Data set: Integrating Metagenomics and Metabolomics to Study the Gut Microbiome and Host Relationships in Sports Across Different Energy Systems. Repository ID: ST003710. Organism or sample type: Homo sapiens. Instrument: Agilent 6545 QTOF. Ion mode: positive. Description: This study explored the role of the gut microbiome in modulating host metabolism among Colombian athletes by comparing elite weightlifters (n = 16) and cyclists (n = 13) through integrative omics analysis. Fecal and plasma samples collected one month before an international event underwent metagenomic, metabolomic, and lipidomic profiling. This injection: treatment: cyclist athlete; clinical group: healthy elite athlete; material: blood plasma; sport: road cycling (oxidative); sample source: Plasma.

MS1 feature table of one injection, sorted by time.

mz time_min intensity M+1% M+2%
821.582 14.60 2.4e3 - -
98.972 14.60 2.2e3 - -
378.299 14.60 1.9e3 - -
417.336 14.60 1.8e3 - -
816.630 14.60 1.6e3 - -
184.087 14.60 1.6e3 - -
826.555 14.60 1.3e3 - -
355.071 14.62 4.3e3 - -
461.325 14.62 3.3e3 - -
390.315 14.62 2.6e3 - -
281.051 14.62 2.2e3 - -
59.930 14.62 2.1e3 - -
374.304 14.62 1.8e3 - -
337.330 14.62 1.6e3 - -
376.319 14.62 1.5e3 - -
861.503 14.62 1.4e3 - -
628.464 14.63 9.3e3 39 -
809.648 14.63 8.6e3 - -
797.588 14.63 3.7e3 - -
521.385 14.63 2.6e3 63 -
391.356 14.63 1.8e3 - -
389.343 14.65 2.1e3 - -
477.357 14.65 1.4e3 - -
135.044 14.67 7.6e3 - -
161.096 14.67 6.6e3 - -
748.582 14.67 1.8e3 - -
383.204 14.67 1.8e3 - -
531.366 14.68 5.3e3 - -
429.373 14.68 4.7e3 - -
484.437 14.68 3.9e3 - -
797.452 14.68 3.5e3 58 -
864.489 14.68 2.0e3 - -
568.477 14.68 1.9e3 - -
890.524 14.68 1.8e3 - -
863.510 14.68 1.7e3 - -
706.590 14.68 1.6e3 - -
503.332 14.68 1.4e3 - -
311.314 14.70 3.3e3 - -
479.334 14.70 2.0e3 - -
433.368 14.70 1.7e3 - -
163.075 14.70 1.4e3 - -
236.237 14.70 1.3e3 - -
584.438 14.71 8.6e3 - -
491.373 14.71 5.1e3 - -
850.565 14.71 2.4e3 - -
824.614 14.71 2.2e3 - -
764.595 14.71 2.1e3 - -
105.033 14.71 1.8e3 - -
872.553 14.71 1.6e3 - -
431.352 14.71 1.5e3 - -
849.553 14.71 1.4e3 - -
776.604 14.71 1.4e3 - -
754.572 14.73 8.9e3 45 -
796.527 14.73 8.2e3 - -
313.148 14.73 6.1e3 - -
846.542 14.73 5.6e3 - -
510.453 14.73 5.1e3 - -
788.555 14.73 4.5e3 49 -
713.502 14.73 3.6e3 39 -
725.557 14.73 3.2e3 - -
816.639 14.73 2.6e3 - -
788.348 14.73 2.4e3 65 -
813.552 14.73 2.0e3 - -
726.551 14.73 2.0e3 - -
826.564 14.73 1.9e3 60 -
277.216 14.73 1.9e3 - -
184.099 14.73 1.7e3 - -
779.601 14.73 1.7e3 - -
803.541 14.73 1.7e3 - -
859.601 14.73 1.7e3 - -
815.577 14.73 1.6e3 - -
599.465 14.73 1.5e3 - -
769.675 14.73 1.4e3 - -
465.358 14.73 1.4e3 - -
575.466 14.73 1.4e3 - -
357.230 14.73 1.3e3 - -
840.588 14.73 1.3e3 - -
850.668 14.73 1.3e3 - -
823.531 14.75 3.5e3 - -
640.537 14.75 2.9e3 42 -
778.572 14.75 2.7e3 - -
836.667 14.75 2.5e3 - -
853.557 14.75 2.4e3 - -
791.627 14.75 2.1e3 - -
860.613 14.75 1.6e3 - -
163.149 14.75 1.5e3 - -
773.655 14.76 2.3e3 - -
585.432 14.76 2.1e3 - -
141.114 14.76 1.7e3 - -
771.517 14.76 1.7e3 - -
503.410 14.78 4.6e3 - -
543.400 14.78 3.4e3 - -
463.341 14.78 2.2e3 - -
177.112 14.78 2.1e3 - -
195.123 14.78 2.1e3 - -
740.557 14.78 1.9e3 - -
310.311 14.80 8.7e3 - -
540.411 14.80 8.6e3 37 -
465.217 14.80 5.4e3 - -
97.101 14.80 3.0e3 - -
399.251 14.80 2.3e3 - -
115.964 14.80 2.0e3 - -
541.385 14.80 1.7e3 - -
777.471 14.80 1.5e3 - -
85.101 14.80 1.4e3 - -
578.416 14.80 1.4e3 - -
728.551 14.80 1.4e3 - -
239.237 14.81 6.6e3 - -
353.267 14.81 2.4e3 - -
279.094 14.81 2.2e3 - -
102.954 14.81 2.1e3 - -
137.133 14.81 1.6e3 - -
812.555 14.83 2.3e3 - -
864.507 14.83 1.8e3 - -
84.946 14.83 1.7e3 - -
717.595 14.83 1.7e3 - -
461.324 14.83 1.6e3 - -
81.070 14.83 1.6e3 - -
354.410 14.83 1.4e3 - -
379.227 14.85 7.0e3 - -
445.368 14.85 2.4e3 - -
376.319 14.85 2.1e3 - -
748.578 14.85 1.8e3 - -
591.460 14.85 1.6e3 - -
299.259 14.85 1.5e3 - -
281.248 14.86 6.1e3 - -
444.347 14.86 4.0e3 - -
499.377 14.86 3.6e3 - -
884.498 14.86 3.5e3 - -
823.515 14.86 2.7e3 - -
539.370 14.86 2.2e3 - -
823.542 14.86 2.2e3 - -
512.417 14.86 1.6e3 - -
716.579 14.86 1.5e3 - -
536.468 14.88 7.0e3 - -
250.086 14.88 5.6e3 - -
232.076 14.88 3.5e3 - -
414.432 14.88 3.4e3 - -
730.590 14.88 2.3e3 - -
271.320 14.88 2.3e3 - -
521.384 14.88 1.5e3 - -
925.487 14.88 1.5e3 - -
574.387 14.90 4.8e3 46 -
298.365 14.90 1.9e3 - -
525.378 14.90 1.8e3 - -
886.509 14.91 2.1e3 71 -
854.464 14.91 2.0e3 - -
520.435 14.91 1.4e3 - -
855.580 14.91 1.3e3 - -
766.533 14.93 4.7e3 - -
473.362 14.93 3.2e3 - -
717.558 14.93 2.0e3 - -
163.075 14.93 1.9e3 - -
470.421 14.93 1.5e3 - -
236.237 14.93 1.3e3 - -
361.168 14.95 5.2e3 - -
596.510 14.95 3.5e3 - -
776.608 14.95 1.5e3 - -
849.555 14.95 1.3e3 - -
452.359 14.96 8.8e3 26 -
725.547 14.96 2.6e3 - -
726.558 14.96 2.3e3 - -
270.280 14.96 2.2e3 - -
407.335 14.96 2.2e3 - -
731.543 14.96 1.9e3 - -
794.514 14.96 1.7e3 - -
452.393 14.96 1.5e3 - -
403.359 14.96 1.5e3 - -
861.504 14.96 1.5e3 - -
898.465 14.96 1.4e3 - -
779.606 14.96 1.4e3 - -
837.672 14.96 1.3e3 - -
931.497 14.98 2.2e3 - -
399.250 14.98 2.0e3 - -
922.465 14.98 1.7e3 - -
679.511 14.98 1.3e3 - -
716.554 15.00 3.7e3 - -
890.519 15.00 1.8e3 - -
946.470 15.00 1.7e3 - -
858.495 15.00 1.6e3 - -
728.561 15.00 1.5e3 - -
664.458 15.00 1.5e3 - -
355.071 15.00 1.4e3 - -
767.536 15.01 2.2e3 - -
907.499 15.01 1.6e3 - -
748.532 15.01 1.6e3 - -
383.204 15.01 1.6e3 - -
828.609 15.01 1.4e3 - -
230.248 15.01 1.4e3 - -
777.570 15.01 1.4e3 - -
803.543 15.03 1.6e3 - -
730.596 15.03 1.6e3 - -
793.643 15.03 1.4e3 - -
408.333 15.04 7.6e3 - -
645.499 15.04 3.6e3 - -
501.393 15.04 3.2e3 - -
672.528 15.04 2.8e3 - -
557.383 15.04 2.8e3 - -
910.514 15.04 2.1e3 - -
195.123 15.04 1.7e3 - -
115.964 15.04 1.7e3 - -
773.655 15.04 1.7e3 - -
491.372 15.06 5.8e3 - -
531.368 15.06 3.8e3 46 -
541.387 15.06 3.5e3 - -
755.607 15.06 1.9e3 - -
123.117 15.08 8.8e3 - -
83.086 15.08 8.4e3 - -
97.101 15.08 8.4e3 - -
57.070 15.08 8.1e3 - -
137.133 15.08 7.5e3 - -
406.330 15.08 7.4e3 - -
71.086 15.08 5.8e3 - -
221.227 15.08 5.2e3 - -
81.070 15.08 4.8e3 - -
85.101 15.08 4.3e3 - -
487.340 15.08 4.1e3 - -
552.483 15.08 3.7e3 - -
67.055 15.08 3.5e3 - -
475.340 15.08 3.4e3 - -
125.132 15.08 3.1e3 - -
524.373 15.08 3.0e3 - -
363.311 15.08 2.7e3 - -
503.336 15.08 2.4e3 - -
339.272 15.08 2.4e3 - -
485.324 15.08 2.4e3 - -
542.392 15.08 2.0e3 - -
748.614 15.08 1.6e3 - -
507.366 15.09 5.7e3 - -
111.117 15.09 5.2e3 - -
69.070 15.09 4.7e3 - -
578.418 15.09 4.0e3 56 -
531.274 15.09 3.5e3 - -
337.311 15.09 3.4e3 - -
419.353 15.09 2.4e3 - -
485.386 15.09 2.3e3 - -
461.324 15.09 2.3e3 - -
477.393 15.09 2.2e3 - -
277.217 15.09 2.2e3 - -
151.149 15.09 1.7e3 - -
633.472 15.09 1.7e3 - -
503.376 15.09 1.6e3 - -
455.376 15.09 1.6e3 - -
468.386 15.09 1.6e3 - -
279.232 15.11 7.8e3 27 -
121.101 15.11 4.1e3 - -
473.325 15.11 4.0e3 - -
543.401 15.11 3.5e3 - -
395.363 15.11 3.4e3 - -
600.471 15.11 2.2e3 - -
689.425 15.11 2.1e3 - -
573.451 15.11 2.0e3 - -
149.036 15.11 1.8e3 - -
728.578 15.11 1.6e3 - -
302.020 15.11 1.6e3 - -
281.248 15.13 9.9e3 - -
619.492 15.13 8.6e3 40 -
245.227 15.13 8.0e3 - -
515.371 15.13 6.6e3 36 -
441.298 15.13 5.5e3 37 -
779.602 15.13 5.5e3 - -
726.506 15.13 5.3e3 55 -
860.615 15.13 4.9e3 - -
559.397 15.13 4.8e3 - -
493.389 15.13 4.6e3 - -
713.501 15.13 4.6e3 - -
475.378 15.13 4.2e3 - -
467.374 15.13 3.9e3 - -
415.320 15.13 3.7e3 - -
824.614 15.13 3.5e3 - -
147.116 15.13 3.4e3 - -
135.117 15.13 3.3e3 - -
119.086 15.13 3.1e3 - -
431.352 15.13 3.0e3 - -
597.511 15.13 2.8e3 - -
559.473 15.13 2.7e3 - -
163.149 15.13 2.7e3 - -
492.375 15.13 2.5e3 - -
339.197 15.13 2.4e3 - -
599.465 15.13 2.3e3 - -
427.211 15.13 2.3e3 - -
579.498 15.13 2.2e3 - -
593.477 15.13 2.2e3 - -
700.526 15.13 2.2e3 - -
441.321 15.13 2.1e3 - -
402.358 15.13 2.0e3 - -
848.649 15.13 2.0e3 - -
175.148 15.13 1.9e3 - -
589.443 15.13 1.9e3 - -
505.347 15.13 1.8e3 - -
193.158 15.13 1.8e3 - -
616.465 15.13 1.8e3 - -
601.477 15.13 1.7e3 - -
635.487 15.13 1.4e3 - -
846.541 15.14 9.9e3 55 -
337.201 15.14 8.7e3 - -
449.363 15.14 8.4e3 - -
852.553 15.14 8.4e3 59 -
802.537 15.14 8.3e3 53 -
463.340 15.14 8.3e3 22 -
835.662 15.14 7.9e3 67 26
833.649 15.14 7.9e3 - -
776.522 15.14 7.1e3 58 -
770.509 15.14 6.5e3 39 -
789.562 15.14 6.1e3 - -
802.570 15.14 4.6e3 - -
753.584 15.14 4.4e3 - -
840.588 15.14 3.7e3 - -
517.388 15.14 3.5e3 - -
161.133 15.14 3.4e3 - -
107.086 15.14 3.2e3 - -
133.101 15.14 3.2e3 - -
821.652 15.14 3.1e3 - -
842.566 15.14 2.9e3 - -
849.558 15.14 2.8e3 - -
842.603 15.14 2.8e3 - -
873.553 15.14 2.0e3 - -
846.629 15.14 1.7e3 - -
147.081 15.16 5.5e3 - -
519.405 15.16 4.8e3 36 -
537.413 15.16 4.6e3 - -
706.538 15.16 3.2e3 68 -
433.369 15.16 2.7e3 - -
728.561 15.16 2.3e3 - -
840.639 15.16 2.2e3 - -
733.611 15.18 5.1e3 - -
798.632 15.18 4.4e3 - -
347.280 15.18 3.8e3 - -
775.570 15.18 3.7e3 72 -
747.573 15.18 3.2e3 76 -
775.602 15.18 3.1e3 - -
791.626 15.18 2.6e3 - -
824.653 15.18 2.6e3 - -
744.672 15.18 2.1e3 - -
541.450 15.18 2.0e3 - -
849.652 15.18 1.4e3 - -
354.337 15.19 6.3e3 - -
319.299 15.19 4.1e3 - -
452.359 15.19 1.6e3 - -
508.458 15.21 2.9e3 - -
885.501 15.21 1.8e3 - -
141.114 15.21 1.5e3 - -
854.463 15.21 1.5e3 - -
922.467 15.21 1.3e3 - -
716.555 15.23 4.7e3 52 -
195.122 15.23 2.1e3 - -
907.495 15.23 2.0e3 - -
399.251 15.23 1.8e3 - -
589.445 15.23 1.7e3 - -
823.520 15.24 3.8e3 - -
129.018 15.24 3.2e3 - -
224.128 15.24 2.3e3 - -
748.602 15.24 2.0e3 - -
864.497 15.24 2.0e3 - -
177.112 15.24 1.9e3 - -
890.534 15.24 1.6e3 - -
948.469 15.24 1.6e3 - -
473.363 15.26 3.5e3 - -
494.361 15.26 2.3e3 - -
464.432 15.26 2.3e3 - -
447.405 15.26 2.2e3 - -
239.149 15.26 1.9e3 - -
513.356 15.28 4.3e3 - -
615.460 15.28 3.7e3 - -
672.533 15.28 3.4e3 - -
403.358 15.28 3.3e3 - -
403.378 15.28 2.7e3 - -
458.349 15.28 2.3e3 - -
539.431 15.28 2.0e3 - -
536.166 15.28 1.9e3 - -
499.379 15.28 1.9e3 - -
321.316 15.28 1.8e3 - -
934.517 15.28 1.5e3 - -
704.524 15.29 8.0e3 - -
600.482 15.29 4.7e3 61 -
672.525 15.29 3.3e3 - -
799.605 15.29 2.5e3 - -
105.033 15.29 2.4e3 - -
283.264 15.29 2.3e3 - -
535.398 15.31 7.9e3 - -
281.248 15.31 7.6e3 - -
774.565 15.31 6.7e3 - -
561.413 15.31 4.2e3 53 -
80.940 15.31 3.0e3 - -
419.352 15.31 2.2e3 - -
890.519 15.31 1.7e3 - -
865.523 15.31 1.3e3 - -
628.501 15.33 5.0e3 23 -
455.374 15.33 4.1e3 - -
477.356 15.33 3.9e3 - -
930.493 15.33 3.6e3 - -
888.522 15.33 2.3e3 - -
789.559 15.33 2.3e3 - -
813.552 15.33 1.6e3 - -
509.382 15.34 9.8e3 35 -
932.504 15.34 2.7e3 - -
395.353 15.34 2.0e3 - -
886.511 15.34 1.9e3 - -
793.642 15.34 1.8e3 - -
133.101 15.34 1.7e3 - -
